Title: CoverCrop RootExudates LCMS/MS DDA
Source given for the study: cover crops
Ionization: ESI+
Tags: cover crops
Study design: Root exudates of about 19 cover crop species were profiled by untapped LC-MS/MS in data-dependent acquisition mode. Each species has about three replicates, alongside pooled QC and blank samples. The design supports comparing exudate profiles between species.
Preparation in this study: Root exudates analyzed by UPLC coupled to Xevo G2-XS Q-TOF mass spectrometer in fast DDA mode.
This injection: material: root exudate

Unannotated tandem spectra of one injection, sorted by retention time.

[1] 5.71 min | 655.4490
137.1390[11] 193.0984[13] 209.1676[14] 210.1514[17] 228.1596[40] 265.2429[15] 341.2393[39] 341.2533[14] 411.2786[30] 411.2925[19]
414.3297[27] 454.3213[15] 454.3394[27] 492.3758[14] 499.8794[10] 507.3846[14] 510.3966[18] 524.3748[55] 524.3910[13] 525.3634[14]
525.3922[21] 561.7159[13] 571.3360[14] 619.4523[13] 637.1129[12] 637.4465[64] 637.4694[100] 638.4542[38]

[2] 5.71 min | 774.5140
774.0202[1] 774.3720[1] 774.4042[1] 774.4385[1] 774.5209[100] 774.9205[1]

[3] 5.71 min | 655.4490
340.2632[13] 341.2456[44] 341.2547[18] 411.2842[23] 411.2965[10] 414.3410[12] 435.3423[12] 453.3424[9] 454.3295[32] 509.4068[18]
510.3711[12] 510.3986[16] 510.4166[20] 524.3699[84] 524.3870[30] 547.3776[11] 548.8802[11] 555.2182[11] 571.3152[26] 583.8691[25]
619.4468[24] 637.4500[100] 637.4751[51] 638.4515[44] 638.4738[21] 643.4230[10] 647.8406[12] 648.3156[14]

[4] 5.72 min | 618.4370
114.0978[65] 206.1142[47] 209.1773[64] 273.0526[91] 397.1747[45] 398.2350[40] 474.0947[52] 490.3805[55] 501.6855[51] 502.1474[57]
502.1796[46] 508.8820[47] 528.8432[44] 536.8152[62] 542.3297[41] 544.4011[52] 547.2697[65] 554.4208[100] 556.3115[58] 594.9063[47]
601.2864[42] 601.4405[43] 601.9351[72] 607.7640[41] 609.4507[45] 609.4902[51] 610.9149[61] 613.7549[73]

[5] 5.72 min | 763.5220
345.1479[1] 357.2353[1] 420.2306[1] 454.3294[1] 483.2896[1] 519.2125[1] 521.3777[1] 530.3949[1] 551.7803[1] 570.7601[1]
577.9050[2] 579.4214[1] 584.6775[1] 618.2543[1] 624.9630[1] 634.4637[1] 640.9537[1] 641.9550[1] 691.4966[2] 697.4941[1]
699.9935[1] 746.2370[1] 746.9161[1] 748.7396[1] 754.5301[10] 755.0275[6] 755.5267[4] 763.5298[100]

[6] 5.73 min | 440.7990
82.0698[13] 100.1125[14] 112.1190[15] 114.0921[71] 119.0886[14] 119.0953[19] 128.0693[23] 155.1277[33] 164.1408[13] 196.1793[20]
196.1881[12] 202.1707[12] 209.1650[42] 210.1533[42] 210.1649[18] 212.1669[13] 212.1735[28] 213.1954[20] 220.1853[36] 255.2177[12]
268.2119[100] 276.7295[30] 295.1588[13] 322.2449[12] 322.2565[13] 323.2298[14] 396.3247[14] 424.2359[14]

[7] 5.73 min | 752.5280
114.0918[3] 228.1653[3] 325.2128[1] 341.2467[2] 452.2962[2] 467.3132[1] 471.3445[2] 546.2051[1] 567.4098[1] 584.4507[1]
622.4906[2] 623.4566[2] 630.4658[3] 662.4827[1] 679.9858[2] 680.4952[1] 688.4846[2] 690.4725[2] 692.7225[2] 730.7120[2]
743.3055[2] 743.5274[6] 743.5479[6] 744.0118[3] 744.0317[8] 744.0516[3] 744.5339[4] 752.5347[100]

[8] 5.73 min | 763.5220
114.0926[1] 229.1578[1] 376.2280[1] 394.0874[1] 451.2421[1] 454.3309[1] 459.8560[1] 468.3189[1] 527.7020[1] 577.9138[1]
584.8997[1] 620.3956[1] 634.4374[1] 634.4615[1] 641.4308[1] 643.4739[1] 655.8096[1] 679.5074[1] 690.9771[1] 691.0042[1]
691.4979[2] 692.0183[1] 698.4870[2] 743.1571[1] 754.5361[5] 755.0278[6] 755.5332[2] 763.5285[100]

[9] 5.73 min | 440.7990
100.1136[10] 114.0925[100] 114.1028[16] 115.1003[12] 148.1189[16] 149.1110[12] 196.1703[16] 207.0685[11] 209.1650[16] 210.1480[20]
210.1564[20] 212.1752[22] 213.1956[20] 220.1837[17] 267.2211[10] 268.2144[39] 268.2248[45] 268.7164[47] 276.7305[10] 283.2455[14]
297.2583[12] 309.2541[23] 323.2474[36] 326.2844[12] 327.2859[11] 397.3152[11] 401.1760[12] 433.2923[10]

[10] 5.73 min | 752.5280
149.0437[14] 204.0926[17] 245.2367[19] 341.2486[15] 357.2607[14] 393.2165[16] 453.3471[16] 483.3438[16] 567.5988[15] 575.4276[14]
624.4746[16] 677.3140[14] 679.9962[13] 680.0244[27] 680.4952[52] 681.5116[16] 681.5383[22] 686.9891[20] 687.5032[19] 712.8776[16]
713.0454[15] 718.3533[26] 742.9659[20] 743.5277[100] 743.6697[16] 744.0333[92] 744.5287[44] 744.5590[19]

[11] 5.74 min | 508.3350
96.0818[14] 112.1146[16] 113.0616[14] 114.0922[100] 210.1446[14] 210.1614[16] 228.1682[21] 282.2262[15] 294.7044[15] 295.1966[16]
307.2358[16] 316.2592[15] 322.7617[26] 340.2692[19] 364.2867[33] 372.2960[14] 379.2810[50] 379.7713[18] 380.2777[32] 407.8178[26]
420.0983[16] 435.8230[22] 436.3178[100] 436.8116[55] 437.3218[19] 444.8249[28] 490.3028[15] 508.3367[16]

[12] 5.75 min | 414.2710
98.0993[15] 100.0492[14] 114.0914[18] 126.1311[16] 149.0234[15] 185.1041[19] 185.1409[13] 196.1659[12] 203.1079[16] 204.1078[14]
215.1060[19] 251.1508[14] 257.1923[23] 267.1675[13] 269.1860[13] 285.1858[100] 286.1716[12] 314.2160[40] 327.2001[13] 343.1423[26]
379.2091[16] 393.8679[14] 396.1084[15] 396.2814[35] 396.2953[43] 397.2950[23] 399.1838[26] 406.7768[12]

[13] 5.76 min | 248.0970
79.0551[13] 83.0886[4] 105.0355[15] 106.0396[3] 121.0301[21] 123.0435[13] 128.0657[4] 148.0383[5] 149.0234[100] 161.0995[3]
166.0522[52] 166.1237[3] 206.1054[4] 219.0655[4] 219.0883[5] 233.1001[4] 234.1046[12]

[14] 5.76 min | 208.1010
80.0499[25] 84.9594[19] 84.9662[7] 108.0450[100] 109.0478[4] 126.0578[3] 165.0719[15] 179.0884[4] 192.0818[4] 193.0920[6]

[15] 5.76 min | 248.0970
79.0551[12] 83.0886[4] 105.0342[13] 108.0424[4] 121.0303[14] 121.0381[3] 123.0458[16] 149.0238[100] 150.0329[6] 166.0504[38]
167.0551[4] 206.1044[3] 219.0649[5] 234.1016[8] 234.1113[4]

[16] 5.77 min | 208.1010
80.0505[31] 84.9596[14] 84.9645[7] 108.0447[100] 126.0562[4] 165.0716[18] 166.0748[4] 166.0841[3] 179.0827[4] 179.0919[3]
180.0804[3] 192.0778[4] 192.0874[3] 193.0873[5] 194.0746[3]

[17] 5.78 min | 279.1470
136.1118[7] 146.0974[10] 161.1065[10] 162.0923[75] 192.0936[9] 198.0985[8] 198.1083[15] 201.0480[93] 202.0540[8] 207.1192[16]
208.0871[17] 209.0950[17] 211.1103[21] 219.1181[20] 221.0965[100] 222.1042[39] 223.1122[93] 224.1161[15] 235.1121[73] 236.1202[59]
237.1277[74] 238.1317[11] 243.1878[16] 249.1287[53] 250.1362[53] 251.1435[23] 261.1964[30] 264.1530[52]

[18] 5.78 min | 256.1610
79.0522[9] 81.0763[12] 83.0838[16] 91.0578[16] 93.0719[48] 95.0894[13] 96.0881[12] 100.1178[19] 101.1221[17] 110.0972[100]
110.1073[23] 111.0805[12] 114.0548[10] 121.0996[11] 135.1168[10] 138.0934[89] 139.0733[29] 146.0841[11] 155.0862[9] 156.1013[11]
158.1088[14] 169.0994[15] 193.1185[12] 211.0812[13] 223.1035[12] 227.1114[9] 238.1547[10] 238.1842[12]

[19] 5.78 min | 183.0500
97.9663[3] 97.9732[4] 100.9610[3] 115.0559[29] 116.0466[3] 127.0549[37] 128.0625[41] 128.0749[5] 129.0691[49] 139.0521[14]
139.0600[10] 140.0592[6] 140.0697[3] 141.0667[5] 141.0734[4] 152.0616[20] 153.0714[100] 154.0751[23] 154.0833[15] 155.0849[46]
156.0818[8] 168.0562[35] 168.0656[29] 169.0628[10]

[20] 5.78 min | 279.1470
134.0966[11] 161.1096[12] 162.0928[48] 193.1038[10] 195.1165[9] 198.1057[15] 201.0460[97] 207.0821[9] 207.1168[13] 208.0881[13]
209.0949[23] 211.1113[26] 219.1193[19] 221.0965[86] 221.1338[10] 222.1009[28] 223.1126[100] 224.1161[19] 235.1132[82] 236.1197[48]
237.1279[69] 238.1328[8] 249.1278[43] 250.1366[51] 251.1410[15] 261.1973[30] 264.1512[30] 265.1597[8]

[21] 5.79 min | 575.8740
479.9984[70] 518.8192[58] 528.4154[63] 533.1514[100]

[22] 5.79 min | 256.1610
72.0476[15] 83.0842[35] 83.0907[15] 91.0527[19] 93.0759[34] 105.0758[20] 106.0074[17] 110.0962[58] 114.0612[19] 128.0622[16]
128.1083[39] 138.0929[100] 146.0800[33] 155.0632[31] 169.0687[16] 171.0864[15] 175.0619[15] 182.1161[17] 183.0827[31] 194.1000[32]
195.1558[15] 197.1175[20] 198.0938[22] 198.1047[34] 213.0953[25] 214.0673[21] 214.1100[16] 225.0392[15]

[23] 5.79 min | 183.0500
97.9687[6] 100.9578[6] 115.0525[33] 116.0629[3] 127.0532[16] 127.0619[14] 128.0609[30] 128.0685[12] 129.0680[39] 130.0752[6]
141.0672[4] 142.0807[4] 152.0632[20] 153.0701[100] 154.0767[25] 154.0937[10] 155.0867[48] 156.0827[5] 165.0660[5] 167.0878[5]
168.0600[59] 168.0960[6] 169.0650[12]

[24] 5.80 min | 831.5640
502.0422[1] 572.2878[1] 733.6290[1] 767.0605[1] 831.5653[100]

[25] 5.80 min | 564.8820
114.0912[100] 210.1526[23] 228.1596[43] 251.0393[21] 286.1995[22] 335.7528[19] 341.2395[24] 379.2836[17] 379.7876[19] 392.6924[19]
393.1739[17] 427.3206[28] 435.8198[56] 436.3157[29] 436.3339[21] 436.8148[43] 492.3633[61] 492.8597[91] 492.8764[42] 493.3673[93]
499.3520[18] 501.8808[49] 503.2751[26] 547.2715[33] 547.3726[19] 548.4566[20] 555.8932[23] 556.4203[17]

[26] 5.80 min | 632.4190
154.0943[46] 241.1899[100] 260.1679[59] 284.1413[36] 298.1698[81] 333.2867[48] 374.2838[58] 390.3145[35] 407.1582[81] 469.3280[36]
483.3405[33] 575.8879[48] 578.4247[46] 601.8329[36] 602.8600[91] 605.4252[81] 614.7852[52] 615.3267[40] 623.9694[33] 624.4641[94]
624.7920[40]

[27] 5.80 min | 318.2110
100.1110[8] 101.0641[7] 131.0921[10] 171.0778[11] 182.1198[10] 185.0968[11] 189.0940[62] 197.1357[7] 198.2092[8] 203.1124[24]
205.0848[12] 209.0945[11] 209.1061[10] 217.1194[7] 227.1073[40] 228.1273[9] 236.1169[11] 236.1736[11] 237.1613[12] 241.1209[16]
241.1393[10] 241.1965[16] 250.1327[12] 265.1569[100] 265.1730[15] 283.1715[60] 300.2064[9] 301.1757[12]

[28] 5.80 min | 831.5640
122.0818[1] 211.1115[1] 385.1503[1] 494.0148[1] 502.1906[1] 582.2014[1] 663.8177[1] 831.5658[100]

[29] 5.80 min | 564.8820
114.0925[34] 203.1846[31] 210.1564[55] 245.1990[21] 322.2498[21] 341.2484[33] 364.2838[27] 379.2820[24] 379.7872[19] 380.2724[19]
408.2837[30] 431.1198[21] 435.8364[21] 436.3102[82] 436.3390[54] 436.8078[23] 483.8649[28] 492.3388[24] 492.3618[70] 492.8388[18]
492.8633[100] 493.3665[42] 499.3657[38] 501.3832[40] 501.8745[24] 547.2531[18] 555.8876[36] 557.3963[38]

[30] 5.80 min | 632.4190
89.0604[52] 320.2468[65] 357.2209[63] 363.6830[41] 435.1921[48] 454.3173[45] 501.2821[36] 554.4132[45] 560.9421[45] 567.4481[41]
584.2957[100] 594.3290[60] 604.3256[70] 617.6514[35]

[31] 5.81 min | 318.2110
109.1016[14] 114.0933[8] 159.1207[10] 171.0798[24] 173.1091[13] 175.0693[9] 175.0818[17] 189.0813[13] 189.0933[100] 197.0923[9]
201.0896[13] 205.0838[11] 219.1528[9] 223.1139[22] 227.1084[57] 232.1297[10] 236.1243[8] 237.1678[9] 237.1775[10] 240.1898[9]
241.1215[39] 247.1452[11] 250.1375[31] 265.1571[94] 265.1702[37] 283.1647[33] 283.1761[33] 301.1522[8]

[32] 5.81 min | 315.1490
198.1064[12] 201.0611[4] 211.1120[17] 213.1286[8] 214.0986[6] 215.0673[3] 223.1123[18] 227.0703[100] 228.0737[8] 237.0920[3]
237.1270[4] 241.1241[20] 242.1232[3] 279.1768[6]

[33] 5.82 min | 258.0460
133.0119[4] 169.0518[38] 172.0380[3] 197.0481[100] 198.0544[8] 214.0505[40] 215.0570[7] 225.0442[4] 243.0493[3]

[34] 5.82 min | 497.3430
114.0915[100] 209.1769[23] 210.1510[40] 212.1783[23] 213.1943[21] 226.2024[22] 227.1736[29] 228.1597[25] 268.2160[64] 276.7204[22]
276.7381[31] 279.2062[20] 283.7160[21] 322.2498[25] 324.7550[75] 325.2611[27] 331.7506[20] 333.7699[19] 340.2580[19] 340.2776[20]
341.2486[37] 353.2875[20] 353.3024[25] 416.3251[46] 425.8291[22] 439.3721[23] 440.2562[20] 497.3401[21]

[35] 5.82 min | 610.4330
114.0907[58] 228.1593[43] 275.2148[22] 324.7561[28] 337.1411[28] 341.2361[32] 354.2485[22] 409.3185[24] 424.8292[41] 435.3386[26]
437.8581[59] 446.3575[22] 454.3331[34] 472.8542[26] 481.3813[23] 481.8654[37] 490.3933[24] 510.3791[29] 537.9165[85] 538.4233[41]
544.9000[34] 545.4124[34] 546.9520[30] 549.4089[26] 601.4426[100] 601.9387[87] 601.9578[34] 602.4457[47]

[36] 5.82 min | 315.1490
198.1061[8] 211.1129[19] 214.0983[4] 215.0709[6] 223.1121[11] 227.0701[100] 228.0738[13] 237.0916[3] 241.1235[9] 279.1805[5]

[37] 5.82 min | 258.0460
133.0116[5] 141.0604[3] 169.0526[44] 170.0607[4] 170.0703[6] 172.0390[5] 197.0484[100] 198.0497[18] 214.0521[59] 215.0519[6]
215.0630[7] 225.0388[4]

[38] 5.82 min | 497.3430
114.0910[100] 114.0993[24] 116.1020[19] 166.1279[18] 196.1750[22] 210.1477[72] 212.1776[28] 213.1974[20] 220.1816[19] 228.1711[30]
268.2090[37] 268.2204[69] 268.7185[61] 276.7248[25] 276.8897[20] 322.2619[17] 324.7567[65] 325.2585[46] 331.7570[40] 333.2743[52]
339.7818[19] 341.2519[25] 377.2868[18] 396.8048[25] 397.3026[27] 399.1853[20] 436.3227[18] 483.9746[17]

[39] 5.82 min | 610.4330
114.0912[46] 228.1582[16] 245.1791[17] 323.2361[26] 324.7611[34] 325.2543[25] 341.2424[48] 378.3100[16] 381.2991[22] 416.3167[16]
424.8375[30] 425.3350[18] 444.8315[16] 453.3444[34] 454.3376[19] 481.3725[16] 500.8845[16] 510.3691[51] 510.8777[23] 537.9193[61]
538.4237[100] 538.9146[31] 544.9084[34] 545.4047[29] 546.4095[21] 562.4108[17] 601.4424[34] 601.9421[79]

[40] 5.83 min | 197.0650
115.0532[9] 115.0585[5] 128.0636[12] 128.0695[7] 129.0690[16] 141.0721[50] 152.0647[35] 153.0717[100] 154.0785[89] 155.0774[7]
155.0852[14] 165.0682[9] 165.0788[11] 167.0878[17] 168.0937[8] 168.1037[7] 169.0645[9] 169.0941[9] 169.1072[14] 170.1010[6]
170.1080[6] 179.0876[9] 181.0625[7] 182.0725[74] 182.0812[31] 183.0810[46] 183.0910[11] 183.1116[4]

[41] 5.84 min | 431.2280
100.1139[17] 112.1090[20] 114.0924[100] 121.1042[16] 133.0876[46] 149.0262[76] 207.0678[52] 208.0740[43] 210.1529[26] 220.1817[18]
229.0459[55] 233.0779[21] 254.2302[38] 265.2284[17] 277.1432[17] 292.1598[16] 294.1183[19] 298.1434[24] 305.1573[23] 309.2515[17]
315.2167[24] 318.1279[20] 349.1845[17] 358.1817[22] 360.3267[39] 373.2359[18] 393.2120[27] 431.2321[44]

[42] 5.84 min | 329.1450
95.0866[4] 167.0976[4] 189.0970[3] 197.0984[100] 198.1002[8] 209.0968[5] 209.1092[4] 213.0981[4] 225.0921[79] 226.0978[14]
226.1066[3] 227.1093[11] 235.1137[7] 243.1048[6] 311.1656[8]

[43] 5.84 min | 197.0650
55.0596[5] 115.0534[20] 115.0609[10] 124.1124[6] 128.0609[6] 141.0696[38] 142.0736[5] 143.0909[6] 152.0613[10] 153.0716[73]
154.0786[100] 155.0819[10] 155.0904[6] 165.0661[8] 166.0837[6] 167.0847[21] 167.0988[9] 168.0572[9] 168.0916[17] 168.0998[8]
169.0699[8] 169.0967[9] 169.1066[18] 179.0879[9] 181.0716[14] 182.0732[49] 183.0794[47] 195.0872[5]

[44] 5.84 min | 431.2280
89.0619[24] 112.1214[28] 114.0905[100] 114.0983[64] 133.0894[39] 149.0233[58] 170.1135[31] 189.0944[24] 208.0650[47] 213.2005[31]
226.2014[50] 229.0470[26] 229.0624[95] 236.2086[23] 259.1610[43] 264.1107[29] 265.1171[23] 279.0637[24] 285.2471[27] 305.1533[46]
331.1803[25] 349.1272[28] 350.1920[24] 390.2270[48] 393.2070[58] 404.3248[27] 414.2129[36] 422.3376[27]

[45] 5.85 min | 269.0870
55.0210[3] 185.0916[4] 213.0900[28] 213.1005[8] 214.1002[100] 215.1042[19] 227.1067[12] 228.1171[3]

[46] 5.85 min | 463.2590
100.1112[55] 107.0530[38] 112.1151[52] 114.0895[56] 114.0958[100] 154.1338[39] 155.1380[63] 174.1307[49] 192.1036[40] 193.0795[44]
208.0739[53] 210.1507[80] 213.1980[51] 214.1808[37] 220.1839[40] 233.1225[35] 303.2250[34] 310.9065[43] 312.0935[34] 313.1756[63]
313.2129[58] 326.2811[42] 332.2383[63] 363.2240[40] 380.9952[33] 385.1442[58] 403.2812[36] 429.1181[42]

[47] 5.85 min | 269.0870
119.0869[4] 183.0917[6] 185.0963[5] 197.1001[3] 213.0915[27] 214.0989[100] 215.1046[11] 227.1040[7] 227.1210[3]

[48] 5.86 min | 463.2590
96.0807[33] 100.1094[34] 110.0690[31] 114.0904[100] 151.0489[33] 155.1265[34] 168.1364[36] 175.0497[50] 190.1334[32] 193.0543[36]
195.1623[31] 216.0910[48] 220.2023[57] 222.1157[48] 222.2441[34] 242.1665[32] 243.1846[34] 265.1049[33] 266.2211[35] 277.7416[42]
313.1839[54] 317.2092[33] 332.6978[34] 338.7181[30] 351.3134[50] 365.3203[42] 382.1238[30] 423.0978[46]

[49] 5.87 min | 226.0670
98.9642[31] 141.0731[66] 143.0905[27] 153.0711[74] 153.0798[27] 155.0825[37] 156.0855[32] 165.0667[36] 165.0742[49] 166.0754[91]
166.0883[69] 170.1059[31] 179.0860[32] 181.0723[30] 181.0977[43] 181.1056[86] 182.1008[30] 182.1152[25] 184.0850[60] 194.0739[37]
196.1086[53] 199.1139[66] 209.1000[100] 210.1310[56] 210.1398[42] 211.1137[46] 211.1351[54] 212.0891[28]

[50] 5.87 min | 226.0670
107.0912[40] 128.0656[28] 141.0672[52] 142.0878[23] 143.0850[25] 152.0601[19] 153.0668[30] 153.0730[26] 155.0867[25] 156.0754[26]
156.0846[20] 156.0970[49] 165.0691[100] 165.0758[40] 166.0763[71] 166.0888[40] 168.0920[19] 179.0911[31] 181.1089[63] 182.0880[20]
182.1037[32] 182.1158[19] 183.1154[24] 184.1112[21] 194.0755[49] 209.0864[21] 209.0966[87] 212.0835[20]

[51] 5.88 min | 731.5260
165.0220[25] 209.1640[32] 232.1019[26] 401.9695[38] 508.4724[28] 549.4174[44] 608.4075[42] 609.4576[32] 650.5118[58] 651.5744[27]
655.0054[28] 665.1738[32] 667.7862[41] 670.4933[26] 682.0260[25] 685.2669[44] 686.3549[57] 691.4129[42] 695.8613[100] 711.4199[31]
713.2890[35] 714.3826[63] 714.8307[93] 716.3070[28] 722.5170[45] 723.3491[50] 723.4453[35] 723.9880[56]
